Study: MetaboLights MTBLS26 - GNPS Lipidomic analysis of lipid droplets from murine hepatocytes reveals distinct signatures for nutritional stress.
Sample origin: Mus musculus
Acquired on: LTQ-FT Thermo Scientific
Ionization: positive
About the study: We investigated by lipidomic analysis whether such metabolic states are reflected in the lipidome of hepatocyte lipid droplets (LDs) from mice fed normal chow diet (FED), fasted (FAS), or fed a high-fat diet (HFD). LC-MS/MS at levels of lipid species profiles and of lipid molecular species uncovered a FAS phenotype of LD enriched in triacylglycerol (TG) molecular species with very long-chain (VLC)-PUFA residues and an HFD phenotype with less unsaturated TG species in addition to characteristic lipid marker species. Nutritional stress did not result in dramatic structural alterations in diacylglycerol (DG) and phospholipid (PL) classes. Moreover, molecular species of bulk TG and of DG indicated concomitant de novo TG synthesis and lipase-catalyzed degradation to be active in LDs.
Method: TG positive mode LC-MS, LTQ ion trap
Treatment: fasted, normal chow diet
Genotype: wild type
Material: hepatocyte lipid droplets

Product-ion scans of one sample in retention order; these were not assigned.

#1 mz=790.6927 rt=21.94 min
m/z=491.362, I=33 / m/z=493.367, I=85 / m/z=517.365, I=42 / m/z=519.359, I=81 / m/z=545.355, I=24 /
m/z=547.382, I=29 / m/z=573.414, I=100 / m/z=575.403, I=79 / m/z=601.427, I=56 / m/z=773.522, I=89

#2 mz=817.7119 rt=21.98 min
m/z=519.374, I=55 / m/z=520.432, I=9 / m/z=545.409, I=16 / m/z=573.412, I=20 / m/z=599.440, I=48 /
m/z=600.493, I=11 / m/z=601.481, I=11 / m/z=781.528, I=9 / m/z=799.551, I=100 / m/z=800.509, I=32

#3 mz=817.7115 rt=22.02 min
m/z=517.366, I=7 / m/z=519.367, I=45 / m/z=520.395, I=8 / m/z=545.368, I=17 / m/z=573.413, I=19 /
m/z=599.440, I=42 / m/z=601.461, I=12 / m/z=781.566, I=8 / m/z=799.557, I=100 / m/z=800.588, I=24

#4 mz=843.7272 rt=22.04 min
m/z=545.395, I=20 / m/z=546.406, I=20 / m/z=571.427, I=9 / m/z=572.399, I=10 / m/z=574.454, I=8 /
m/z=599.449, I=16 / m/z=600.471, I=20 / m/z=808.574, I=9 / m/z=825.608, I=36 / m/z=826.578, I=100

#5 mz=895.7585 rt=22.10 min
m/z=595.363, I=4 / m/z=596.514, I=4 / m/z=597.466, I=27 / m/z=598.449, I=27 / m/z=599.480, I=19 /
m/z=600.443, I=16 / m/z=859.645, I=3 / m/z=860.613, I=10 / m/z=877.696, I=46 / m/z=878.655, I=100

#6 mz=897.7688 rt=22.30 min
m/z=569.461, I=3 / m/z=597.354, I=4 / m/z=598.500, I=11 / m/z=599.524, I=12 / m/z=600.442, I=18 /
m/z=601.493, I=12 / m/z=602.464, I=8 / m/z=641.551, I=3 / m/z=862.677, I=8 / m/z=880.624, I=100

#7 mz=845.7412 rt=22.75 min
m/z=546.332, I=7 / m/z=547.421, I=17 / m/z=548.436, I=27 / m/z=573.483, I=21 / m/z=574.428, I=35 /
m/z=576.453, I=5 / m/z=599.448, I=10 / m/z=600.454, I=26 / m/z=810.425, I=10 / m/z=828.553, I=100

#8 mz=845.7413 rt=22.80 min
m/z=546.418, I=6 / m/z=547.464, I=22 / m/z=548.420, I=27 / m/z=573.420, I=21 / m/z=574.394, I=35 /
m/z=599.436, I=11 / m/z=600.433, I=24 / m/z=810.571, I=8 / m/z=827.451, I=9 / m/z=828.600, I=100

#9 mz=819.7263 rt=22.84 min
m/z=519.407, I=54 / m/z=521.367, I=100 / m/z=522.407, I=22 / m/z=545.391, I=57 / m/z=547.400, I=79 /
m/z=573.394, I=83 / m/z=575.426, I=53 / m/z=601.446, I=73 / m/z=801.566, I=88 / m/z=802.580, I=30

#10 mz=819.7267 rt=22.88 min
m/z=519.386, I=51 / m/z=521.396, I=100 / m/z=545.389, I=62 / m/z=547.409, I=67 / m/z=573.438, I=81 /
m/z=574.434, I=27 / m/z=575.455, I=59 / m/z=601.475, I=76 / m/z=801.589, I=87 / m/z=802.579, I=41

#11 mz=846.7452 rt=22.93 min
m/z=547.355, I=7 / m/z=548.408, I=36 / m/z=549.378, I=19 / m/z=573.347, I=8 / m/z=574.419, I=15 /
m/z=575.499, I=10 / m/z=600.406, I=22 / m/z=601.483, I=17 / m/z=811.464, I=9 / m/z=829.584, I=100

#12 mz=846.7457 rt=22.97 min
m/z=547.480, I=10 / m/z=548.405, I=22 / m/z=549.492, I=16 / m/z=573.478, I=8 / m/z=574.468, I=10 /
m/z=575.387, I=14 / m/z=599.410, I=7 / m/z=600.433, I=15 / m/z=601.493, I=13 / m/z=829.563, I=100

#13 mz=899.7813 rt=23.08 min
m/z=599.396, I=6 / m/z=600.468, I=18 / m/z=601.446, I=23 / m/z=602.407, I=17 / m/z=864.557, I=6 /
m/z=882.648, I=100

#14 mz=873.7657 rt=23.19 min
m/z=574.445, I=6 / m/z=575.385, I=13 / m/z=576.372, I=11 / m/z=577.433, I=7 / m/z=578.387, I=5 /
m/z=600.447, I=10 / m/z=601.472, I=9 / m/z=602.588, I=7 / m/z=838.721, I=10 / m/z=856.625, I=100

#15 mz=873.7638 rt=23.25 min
m/z=573.385, I=6 / m/z=575.422, I=13 / m/z=576.459, I=9 / m/z=577.486, I=10 / m/z=599.361, I=7 /
m/z=600.428, I=9 / m/z=601.511, I=10 / m/z=602.449, I=5 / m/z=838.673, I=8 / m/z=856.557, I=100

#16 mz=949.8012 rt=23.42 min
m/z=313.240, I=6 / m/z=599.779, I=8 / m/z=601.908, I=8 / m/z=602.505, I=10 / m/z=650.087, I=6 /
m/z=650.733, I=17 / m/z=651.366, I=23 / m/z=652.592, I=18 / m/z=914.426, I=7 / m/z=932.726, I=100

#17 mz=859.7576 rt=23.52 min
m/z=323.919, I=6 / m/z=561.495, I=11 / m/z=562.498, I=17 / m/z=573.541, I=5 / m/z=574.517, I=8 /
m/z=587.222, I=6 / m/z=590.675, I=6 / m/z=600.542, I=18 / m/z=601.361, I=4 / m/z=842.611, I=100

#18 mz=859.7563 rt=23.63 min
m/z=560.287, I=4 / m/z=561.417, I=12 / m/z=561.967, I=6 / m/z=562.501, I=31 / m/z=563.053, I=4 /
m/z=588.225, I=15 / m/z=599.366, I=6 / m/z=600.656, I=15 / m/z=841.428, I=8 / m/z=842.639, I=100

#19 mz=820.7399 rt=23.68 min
m/z=263.118, I=4 / m/z=521.379, I=26 / m/z=523.424, I=65 / m/z=547.403, I=100 / m/z=549.396, I=42 /
m/z=574.900, I=4 / m/z=575.439, I=84 / m/z=577.464, I=10 / m/z=603.487, I=9 / m/z=803.424, I=14

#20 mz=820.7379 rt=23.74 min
m/z=263.246, I=4 / m/z=521.420, I=26 / m/z=523.415, I=67 / m/z=547.385, I=100 / m/z=549.425, I=45 /
m/z=575.424, I=84 / m/z=577.427, I=8 / m/z=603.426, I=9 / m/z=803.490, I=13

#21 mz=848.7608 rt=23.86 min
m/z=548.380, I=25 / m/z=549.457, I=36 / m/z=550.468, I=69 / m/z=551.560, I=54 / m/z=574.420, I=96 /
m/z=575.457, I=100 / m/z=576.445, I=57 / m/z=577.543, I=53 / m/z=603.468, I=23 / m/z=831.590, I=85

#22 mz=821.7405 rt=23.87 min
m/z=521.393, I=23 / m/z=523.413, I=68 / m/z=547.407, I=100 / m/z=548.440, I=14 / m/z=549.396, I=34 /
m/z=575.419, I=86 / m/z=576.397, I=13 / m/z=577.449, I=10 / m/z=603.444, I=7 / m/z=803.515, I=16

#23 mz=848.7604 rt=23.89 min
m/z=549.401, I=26 / m/z=550.394, I=40 / m/z=551.431, I=44 / m/z=574.448, I=64 / m/z=575.484, I=100 /
m/z=576.555, I=56 / m/z=577.546, I=48 / m/z=602.398, I=20 / m/z=603.392, I=17 / m/z=831.587, I=91

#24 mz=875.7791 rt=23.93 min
m/z=575.431, I=6 / m/z=576.436, I=11 / m/z=577.506, I=13 / m/z=578.478, I=14 / m/z=600.451, I=8 /
m/z=601.406, I=13 / m/z=602.461, I=12 / m/z=604.528, I=4 / m/z=840.499, I=9 / m/z=858.558, I=100

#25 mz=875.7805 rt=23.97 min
m/z=575.485, I=5 / m/z=576.431, I=10 / m/z=577.496, I=18 / m/z=578.495, I=10 / m/z=600.459, I=7 /
m/z=601.510, I=15 / m/z=602.486, I=13 / m/z=604.479, I=6 / m/z=840.628, I=5 / m/z=858.719, I=100

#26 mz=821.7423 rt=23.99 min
m/z=521.373, I=21 / m/z=523.441, I=67 / m/z=524.432, I=10 / m/z=547.416, I=100 / m/z=548.453, I=15 /
m/z=549.406, I=32 / m/z=575.438, I=88 / m/z=576.477, I=14 / m/z=577.449, I=13 / m/z=803.443, I=11

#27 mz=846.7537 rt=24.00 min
m/z=547.376, I=22 / m/z=549.397, I=59 / m/z=573.420, I=100 / m/z=575.421, I=83 / m/z=577.420, I=8 /
m/z=601.481, I=33 / m/z=811.776, I=9 / m/z=829.554, I=60

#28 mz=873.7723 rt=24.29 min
m/z=574.443, I=6 / m/z=575.453, I=14 / m/z=576.476, I=22 / m/z=578.557, I=5 / m/z=599.456, I=14 /
m/z=600.458, I=22 / m/z=602.438, I=6 / m/z=838.593, I=7 / m/z=855.583, I=12 / m/z=856.619, I=100

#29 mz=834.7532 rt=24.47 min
m/z=533.533, I=7 / m/z=535.552, I=7 / m/z=537.373, I=70 / m/z=547.471, I=22 / m/z=549.578, I=6 /
m/z=561.378, I=100 / m/z=563.452, I=23 / m/z=575.378, I=79 / m/z=603.395, I=19 / m/z=817.780, I=21

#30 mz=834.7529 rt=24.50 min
m/z=535.475, I=14 / m/z=537.349, I=70 / m/z=547.454, I=5 / m/z=549.304, I=4 / m/z=561.405, I=100 /
m/z=563.479, I=21 / m/z=575.433, I=81 / m/z=589.586, I=5 / m/z=817.311, I=17 / m/z=817.894, I=6

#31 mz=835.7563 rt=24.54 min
m/z=517.586, I=23 / m/z=523.473, I=41 / m/z=537.149, I=27 / m/z=538.243, I=46 / m/z=541.733, I=22 /
m/z=561.409, I=32 / m/z=562.517, I=100 / m/z=564.585, I=43 / m/z=575.245, I=22 / m/z=576.628, I=55

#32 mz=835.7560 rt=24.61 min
m/z=537.500, I=37 / m/z=538.455, I=58 / m/z=548.599, I=10 / m/z=561.411, I=58 / m/z=562.411, I=100 /
m/z=564.472, I=21 / m/z=575.402, I=30 / m/z=576.404, I=85 / m/z=578.551, I=11 / m/z=818.544, I=52

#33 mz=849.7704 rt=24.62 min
m/z=319.990, I=7 / m/z=549.299, I=8 / m/z=550.492, I=11 / m/z=551.404, I=17 / m/z=552.535, I=31 /
m/z=575.478, I=37 / m/z=576.438, I=100 / m/z=578.668, I=15 / m/z=831.445, I=9 / m/z=832.415, I=14

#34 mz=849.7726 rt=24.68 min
m/z=313.202, I=3 / m/z=549.453, I=10 / m/z=550.458, I=22 / m/z=551.417, I=20 / m/z=552.453, I=29 /
m/z=575.456, I=53 / m/z=576.450, I=100 / m/z=577.508, I=14 / m/z=578.453, I=23 / m/z=832.510, I=11

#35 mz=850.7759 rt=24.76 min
m/z=550.421, I=47 / m/z=552.573, I=22 / m/z=553.550, I=17 / m/z=575.369, I=28 / m/z=576.442, I=100 /
m/z=577.479, I=100 / m/z=578.536, I=21 / m/z=579.611, I=29 / m/z=605.652, I=11 / m/z=833.584, I=17

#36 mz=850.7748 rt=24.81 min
m/z=551.467, I=21 / m/z=552.377, I=21 / m/z=553.521, I=19 / m/z=575.332, I=33 / m/z=576.452, I=56 /
m/z=577.430, I=100 / m/z=578.386, I=19 / m/z=579.537, I=18 / m/z=832.952, I=4 / m/z=833.691, I=19

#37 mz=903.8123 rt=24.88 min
m/z=601.473, I=15 / m/z=602.508, I=58 / m/z=603.475, I=100 / m/z=604.466, I=91 / m/z=605.461, I=34 /
m/z=606.492, I=23 / m/z=621.573, I=6 / m/z=868.781, I=12 / m/z=885.745, I=11 / m/z=886.636, I=100

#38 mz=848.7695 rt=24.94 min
m/z=549.426, I=19 / m/z=551.412, I=37 / m/z=575.390, I=100 / m/z=577.423, I=18 / m/z=603.424, I=4 /
m/z=831.529, I=7

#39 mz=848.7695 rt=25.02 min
m/z=549.391, I=17 / m/z=551.440, I=36 / m/z=575.441, I=100 / m/z=577.414, I=18 / m/z=603.425, I=4 /
m/z=831.511, I=6

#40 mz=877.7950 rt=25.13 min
m/z=576.499, I=40 / m/z=577.427, I=69 / m/z=578.479, I=74 / m/z=579.491, I=43 / m/z=580.486, I=29 /
m/z=602.417, I=53 / m/z=603.471, I=91 / m/z=604.448, I=75 / m/z=842.772, I=21 / m/z=860.661, I=100

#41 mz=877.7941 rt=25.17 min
m/z=576.453, I=36 / m/z=577.433, I=58 / m/z=578.449, I=68 / m/z=579.480, I=40 / m/z=580.501, I=30 /
m/z=602.456, I=39 / m/z=603.418, I=90 / m/z=604.477, I=70 / m/z=842.646, I=18 / m/z=860.724, I=100

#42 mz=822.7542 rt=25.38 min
m/z=509.671, I=4 / m/z=523.372, I=19 / m/z=549.447, I=100 / m/z=551.643, I=16 / m/z=577.386, I=41 /
m/z=787.972, I=4

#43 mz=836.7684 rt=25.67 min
m/z=537.442, I=43 / m/z=549.405, I=8 / m/z=551.439, I=28 / m/z=563.386, I=100 / m/z=577.119, I=17 /
m/z=577.644, I=16 / m/z=594.752, I=12 / m/z=819.500, I=20

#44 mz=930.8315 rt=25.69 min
m/z=602.478, I=21 / m/z=603.569, I=20 / m/z=607.689, I=11 / m/z=629.523, I=20 / m/z=630.545, I=37 /
m/z=631.442, I=41 / m/z=632.491, I=17 / m/z=633.444, I=10 / m/z=912.768, I=28 / m/z=913.595, I=100

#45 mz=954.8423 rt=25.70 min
m/z=370.095, I=3 / m/z=580.449, I=3 / m/z=605.425, I=8 / m/z=627.734, I=3 / m/z=632.524, I=11 /
m/z=633.556, I=5 / m/z=653.528, I=5 / m/z=655.596, I=5 / m/z=919.623, I=11 / m/z=937.596, I=100

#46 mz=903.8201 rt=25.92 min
m/z=601.475, I=17 / m/z=602.557, I=24 / m/z=603.466, I=90 / m/z=604.452, I=100 / m/z=605.465, I=11 /
m/z=606.487, I=15 / m/z=629.396, I=10 / m/z=630.460, I=14 / m/z=885.702, I=12 / m/z=886.684, I=35

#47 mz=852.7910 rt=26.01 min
m/z=551.537, I=10 / m/z=552.442, I=42 / m/z=553.314, I=25 / m/z=559.587, I=5 / m/z=577.658, I=10 /
m/z=578.443, I=66 / m/z=579.400, I=100 / m/z=835.598, I=24

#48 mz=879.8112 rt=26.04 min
m/z=577.430, I=12 / m/z=578.403, I=58 / m/z=579.414, I=100 / m/z=580.527, I=99 / m/z=581.615, I=12 /
m/z=604.414, I=39 / m/z=605.462, I=71 / m/z=606.471, I=57 / m/z=861.728, I=9 / m/z=862.605, I=64

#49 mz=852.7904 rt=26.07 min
m/z=552.440, I=31 / m/z=553.389, I=30 / m/z=577.091, I=10 / m/z=577.611, I=22 / m/z=578.481, I=74 /
m/z=579.490, I=100 / m/z=835.561, I=13

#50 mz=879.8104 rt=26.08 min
m/z=576.227, I=6 / m/z=578.427, I=70 / m/z=579.477, I=100 / m/z=580.513, I=91 / m/z=597.659, I=11 /
m/z=604.394, I=34 / m/z=605.349, I=44 / m/z=606.412, I=66 / m/z=862.176, I=11 / m/z=862.788, I=32

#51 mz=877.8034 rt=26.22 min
m/z=575.424, I=5 / m/z=576.390, I=9 / m/z=577.437, I=75 / m/z=578.474, I=100 / m/z=579.485, I=5 /
m/z=580.495, I=7 / m/z=603.477, I=48 / m/z=604.440, I=69 / m/z=859.602, I=4 / m/z=860.552, I=26

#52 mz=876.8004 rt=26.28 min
m/z=575.504, I=8 / m/z=577.438, I=100 / m/z=579.418, I=7 / m/z=603.461, I=63 / m/z=859.502, I=24

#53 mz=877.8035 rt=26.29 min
m/z=575.397, I=6 / m/z=576.501, I=9 / m/z=577.458, I=67 / m/z=578.449, I=100 / m/z=579.500, I=4 /
m/z=580.544, I=7 / m/z=603.437, I=35 / m/z=604.393, I=80 / m/z=860.537, I=27

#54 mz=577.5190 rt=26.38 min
m/z=149.093, I=10 / m/z=163.207, I=6 / m/z=165.124, I=6 / m/z=221.236, I=5 / m/z=239.087, I=23 /
m/z=247.204, I=28 / m/z=265.192, I=100 / m/z=313.226, I=24 / m/z=321.292, I=14 / m/z=503.371, I=12

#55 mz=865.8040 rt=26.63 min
m/z=421.447, I=15 / m/z=566.428, I=100 / m/z=583.571, I=44 / m/z=585.468, I=33 / m/z=589.720, I=16 /
m/z=591.642, I=35 / m/z=606.498, I=15 / m/z=797.013, I=23 / m/z=847.826, I=30 / m/z=848.353, I=27

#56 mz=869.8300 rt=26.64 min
m/z=264.158, I=26 / m/z=265.226, I=13 / m/z=563.735, I=12 / m/z=577.293, I=16 / m/z=587.409, I=45 /
m/z=591.576, I=22 / m/z=599.497, I=77 / m/z=613.455, I=100 / m/z=724.905, I=14 / m/z=852.014, I=12

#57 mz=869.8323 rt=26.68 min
m/z=264.193, I=5 / m/z=577.538, I=9 / m/z=582.489, I=100 / m/z=584.565, I=24 / m/z=587.424, I=19 /
m/z=591.440, I=9 / m/z=599.441, I=30 / m/z=612.497, I=5 / m/z=613.474, I=48 / m/z=852.578, I=8

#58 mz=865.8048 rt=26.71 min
m/z=552.575, I=8 / m/z=564.344, I=9 / m/z=565.463, I=33 / m/z=566.507, I=53 / m/z=577.399, I=34 /
m/z=578.492, I=81 / m/z=591.492, I=37 / m/z=592.454, I=100 / m/z=606.557, I=11 / m/z=848.557, I=18

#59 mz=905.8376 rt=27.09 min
m/z=576.548, I=8 / m/z=577.496, I=31 / m/z=578.493, I=39 / m/z=603.446, I=33 / m/z=604.471, I=54 /
m/z=605.486, I=72 / m/z=606.483, I=100 / m/z=631.445, I=28 / m/z=632.440, I=52 / m/z=888.568, I=31

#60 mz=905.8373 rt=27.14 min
m/z=577.487, I=25 / m/z=578.484, I=38 / m/z=603.468, I=31 / m/z=604.446, I=56 / m/z=605.500, I=63 /
m/z=606.468, I=100 / m/z=608.498, I=11 / m/z=631.514, I=24 / m/z=632.495, I=42 / m/z=888.568, I=27

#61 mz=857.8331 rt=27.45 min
m/z=542.426, I=100 / m/z=556.542, I=16 / m/z=579.439, I=3 / m/z=583.610, I=4 / m/z=584.483, I=81 /
m/z=601.499, I=8 / m/z=640.507, I=17

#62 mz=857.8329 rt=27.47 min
m/z=542.402, I=100 / m/z=556.469, I=17 / m/z=573.387, I=4 / m/z=579.524, I=3 / m/z=584.480, I=86 /
m/z=601.469, I=14 / m/z=640.532, I=14

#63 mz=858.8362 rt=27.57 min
m/z=542.461, I=60 / m/z=543.456, I=100 / m/z=556.486, I=17 / m/z=557.632, I=10 / m/z=580.456, I=19 /
m/z=584.542, I=75 / m/z=585.652, I=99 / m/z=601.661, I=18 / m/z=602.449, I=32 / m/z=641.657, I=18

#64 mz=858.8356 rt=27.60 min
m/z=542.472, I=74 / m/z=543.591, I=97 / m/z=552.737, I=28 / m/z=574.508, I=35 / m/z=580.627, I=23 /
m/z=584.661, I=55 / m/z=585.593, I=98 / m/z=601.629, I=65 / m/z=602.561, I=100 / m/z=641.566, I=20

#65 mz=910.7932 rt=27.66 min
m/z=599.467, I=28 / m/z=600.462, I=18 / m/z=605.501, I=30 / m/z=606.514, I=18 / m/z=625.468, I=77 /
m/z=626.475, I=59 / m/z=627.495, I=100 / m/z=628.472, I=69 / m/z=653.462, I=40 / m/z=654.484, I=33

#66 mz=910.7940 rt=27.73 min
m/z=597.464, I=20 / m/z=599.421, I=27 / m/z=605.483, I=30 / m/z=606.490, I=20 / m/z=625.485, I=87 /
m/z=626.492, I=62 / m/z=627.452, I=100 / m/z=628.457, I=73 / m/z=653.468, I=49 / m/z=654.462, I=40

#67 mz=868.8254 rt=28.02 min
m/z=579.483, I=25 / m/z=580.440, I=88 / m/z=581.465, I=100 / m/z=851.460, I=3

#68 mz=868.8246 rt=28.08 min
m/z=579.466, I=23 / m/z=580.457, I=86 / m/z=581.448, I=100

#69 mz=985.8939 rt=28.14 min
m/z=601.318, I=3 / m/z=602.518, I=12 / m/z=630.770, I=8 / m/z=685.641, I=5 / m/z=686.642, I=13 /
m/z=688.506, I=7 / m/z=917.922, I=5 / m/z=950.703, I=17 / m/z=951.859, I=3 / m/z=968.683, I=100

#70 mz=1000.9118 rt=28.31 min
m/z=666.679, I=36 / m/z=668.224, I=8 / m/z=688.654, I=100 / m/z=690.631, I=13 / m/z=796.687, I=6

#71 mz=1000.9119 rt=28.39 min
m/z=666.815, I=31 / m/z=688.588, I=100 / m/z=911.592, I=9 / m/z=932.328, I=12 / m/z=956.508, I=15

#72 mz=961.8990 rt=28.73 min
m/z=577.585, I=29 / m/z=602.597, I=24 / m/z=603.533, I=43 / m/z=661.557, I=95 / m/z=662.607, I=64 /
m/z=663.648, I=61 / m/z=664.717, I=27 / m/z=688.717, I=34 / m/z=926.818, I=28 / m/z=944.679, I=100

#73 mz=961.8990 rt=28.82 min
m/z=578.600, I=26 / m/z=602.440, I=20 / m/z=603.563, I=57 / m/z=604.532, I=30 / m/z=633.582, I=55 /
m/z=661.582, I=58 / m/z=662.552, I=56 / m/z=663.376, I=29 / m/z=664.680, I=24 / m/z=944.723, I=100

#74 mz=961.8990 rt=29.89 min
m/z=576.458, I=30 / m/z=577.639, I=30 / m/z=578.565, I=37 / m/z=604.514, I=43 / m/z=661.664, I=47 /
m/z=662.576, I=100 / m/z=664.784, I=18 / m/z=687.670, I=40 / m/z=688.431, I=43 / m/z=944.708, I=37

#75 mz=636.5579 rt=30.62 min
m/z=337.266, I=32 / m/z=339.333, I=39 / m/z=487.042, I=5 / m/z=500.880, I=27 / m/z=510.770, I=7 /
m/z=567.834, I=15 / m/z=568.862, I=40 / m/z=573.549, I=8 / m/z=601.575, I=100 / m/z=619.411, I=80

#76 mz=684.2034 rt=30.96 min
m/z=221.184, I=5 / m/z=267.019, I=5 / m/z=280.981, I=4 / m/z=341.072, I=34 / m/z=355.000, I=23 /
m/z=409.315, I=6 / m/z=428.973, I=100 / m/z=445.051, I=6 / m/z=547.682, I=3 / m/z=615.717, I=11

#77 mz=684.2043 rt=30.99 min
m/z=221.077, I=5 / m/z=267.010, I=5 / m/z=281.003, I=4 / m/z=341.059, I=36 / m/z=355.036, I=27 /
m/z=384.228, I=3 / m/z=429.066, I=100 / m/z=547.822, I=7 / m/z=615.835, I=14 / m/z=666.912, I=4

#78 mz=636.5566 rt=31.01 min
m/z=339.348, I=30 / m/z=365.224, I=13 / m/z=475.217, I=9 / m/z=500.013, I=8 / m/z=500.769, I=28 /
m/z=567.750, I=54 / m/z=568.764, I=100 / m/z=601.459, I=59 / m/z=618.200, I=12 / m/z=619.419, I=76

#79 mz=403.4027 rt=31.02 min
m/z=267.065, I=7 / m/z=276.948, I=19 / m/z=284.282, I=10 / m/z=288.955, I=15 / m/z=334.920, I=100 /
m/z=336.036, I=7 / m/z=342.863, I=6 / m/z=344.818, I=16 / m/z=357.106, I=13 / m/z=385.242, I=22

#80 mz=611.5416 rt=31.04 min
m/z=221.162, I=5 / m/z=267.060, I=11 / m/z=281.092, I=15 / m/z=282.190, I=6 / m/z=354.983, I=73 /
m/z=356.011, I=100 / m/z=474.945, I=5 / m/z=542.850, I=48 / m/z=543.972, I=7 / m/z=576.407, I=8

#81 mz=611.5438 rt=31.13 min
m/z=221.070, I=9 / m/z=267.051, I=8 / m/z=281.145, I=5 / m/z=282.071, I=5 / m/z=355.009, I=79 /
m/z=356.010, I=100 / m/z=372.011, I=7 / m/z=542.856, I=29 / m/z=576.448, I=6 / m/z=593.472, I=5

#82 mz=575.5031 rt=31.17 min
m/z=177.155, I=8 / m/z=189.109, I=9 / m/z=245.200, I=11 / m/z=263.284, I=40 / m/z=265.311, I=10 /
m/z=313.198, I=52 / m/z=319.272, I=51 / m/z=506.732, I=100 / m/z=507.856, I=10 / m/z=529.026, I=7

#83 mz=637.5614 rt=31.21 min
m/z=309.144, I=7 / m/z=336.949, I=7 / m/z=533.497, I=7 / m/z=563.768, I=8 / m/z=568.873, I=100 /
m/z=569.708, I=42 / m/z=579.025, I=8 / m/z=592.040, I=10 / m/z=602.466, I=36 / m/z=620.445, I=50

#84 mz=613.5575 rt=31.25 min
m/z=283.153, I=12 / m/z=313.145, I=14 / m/z=314.271, I=11 / m/z=355.115, I=20 / m/z=356.013, I=100 /
m/z=356.966, I=98 / m/z=358.059, I=88 / m/z=453.114, I=16 / m/z=544.816, I=100 / m/z=595.982, I=16

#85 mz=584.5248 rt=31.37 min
m/z=285.103, I=20 / m/z=311.048, I=13 / m/z=341.325, I=7 / m/z=467.182, I=3 / m/z=515.910, I=9 /
m/z=516.862, I=100 / m/z=549.348, I=15 / m/z=566.827, I=49 / m/z=567.539, I=21

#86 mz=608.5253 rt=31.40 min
m/z=311.125, I=10 / m/z=335.240, I=6 / m/z=397.281, I=7 / m/z=419.221, I=6 / m/z=459.264, I=10 /
m/z=464.079, I=7 / m/z=562.081, I=8 / m/z=573.379, I=42 / m/z=591.060, I=100 / m/z=591.709, I=31

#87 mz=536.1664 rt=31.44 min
m/z=281.014, I=52 / m/z=298.821, I=5 / m/z=476.838, I=5 / m/z=502.819, I=32 / m/z=518.710, I=100 /
m/z=519.250, I=13

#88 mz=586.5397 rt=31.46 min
m/z=313.120, I=100 / m/z=397.335, I=20 / m/z=425.484, I=17 / m/z=439.359, I=28 / m/z=467.528, I=33 /
m/z=517.711, I=45 / m/z=518.804, I=21 / m/z=540.056, I=9 / m/z=543.229, I=6 / m/z=551.170, I=19

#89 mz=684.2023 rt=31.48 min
m/z=341.014, I=26 / m/z=355.055, I=25 / m/z=429.021, I=100

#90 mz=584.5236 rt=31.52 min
m/z=257.224, I=13 / m/z=311.204, I=28 / m/z=423.044, I=14 / m/z=437.408, I=18 / m/z=439.493, I=12 /
m/z=493.318, I=32 / m/z=516.998, I=100 / m/z=549.501, I=16 / m/z=566.355, I=16 / m/z=567.512, I=22

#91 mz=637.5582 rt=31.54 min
m/z=338.274, I=19 / m/z=338.776, I=14 / m/z=477.060, I=50 / m/z=506.727, I=5 / m/z=547.860, I=17 /
m/z=562.000, I=4 / m/z=592.402, I=11 / m/z=594.990, I=22 / m/z=602.553, I=100 / m/z=620.511, I=70

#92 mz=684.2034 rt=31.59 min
m/z=267.044, I=6 / m/z=340.981, I=48 / m/z=355.099, I=16 / m/z=429.049, I=100 / m/z=444.981, I=4 /
m/z=666.911, I=4

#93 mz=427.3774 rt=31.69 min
m/z=111.138, I=15 / m/z=129.050, I=52 / m/z=184.996, I=3 / m/z=214.902, I=3 / m/z=251.115, I=3 /
m/z=268.871, I=100 / m/z=287.177, I=38 / m/z=315.149, I=4 / m/z=359.005, I=4 / m/z=409.480, I=11

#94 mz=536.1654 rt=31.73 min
m/z=281.020, I=56 / m/z=502.839, I=33 / m/z=518.761, I=100

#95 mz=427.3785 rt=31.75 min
m/z=111.127, I=20 / m/z=129.034, I=74 / m/z=141.014, I=9 / m/z=185.075, I=6 / m/z=251.247, I=5 /
m/z=268.748, I=100 / m/z=269.279, I=54 / m/z=286.992, I=63 / m/z=380.839, I=7 / m/z=409.305, I=19

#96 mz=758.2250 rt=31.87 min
m/z=281.081, I=100 / m/z=298.771, I=9 / m/z=325.190, I=4 / m/z=341.011, I=10 / m/z=354.953, I=12 /
m/z=359.001, I=6 / m/z=428.988, I=12 / m/z=502.953, I=35 / m/z=649.999, I=4 / m/z=689.867, I=6

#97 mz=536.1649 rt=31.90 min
m/z=280.986, I=50 / m/z=502.297, I=3 / m/z=502.987, I=37 / m/z=518.759, I=100

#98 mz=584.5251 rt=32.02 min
m/z=285.329, I=43 / m/z=313.278, I=23 / m/z=341.268, I=28 / m/z=407.044, I=16 / m/z=437.501, I=14 /
m/z=465.459, I=60 / m/z=516.591, I=22 / m/z=541.038, I=12 / m/z=549.450, I=100 / m/z=567.541, I=42

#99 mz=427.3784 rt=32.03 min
m/z=129.046, I=41 / m/z=140.984, I=5 / m/z=147.129, I=4 / m/z=185.140, I=3 / m/z=268.115, I=3 /
m/z=268.924, I=100 / m/z=286.996, I=42 / m/z=315.064, I=3 / m/z=358.957, I=3 / m/z=409.379, I=11

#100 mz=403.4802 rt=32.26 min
m/z=188.959, I=34 / m/z=242.905, I=31 / m/z=258.137, I=42 / m/z=328.857, I=38 / m/z=334.902, I=62 /
m/z=342.951, I=26 / m/z=368.139, I=28 / m/z=385.158, I=100 / m/z=386.270, I=28 / m/z=390.256, I=38
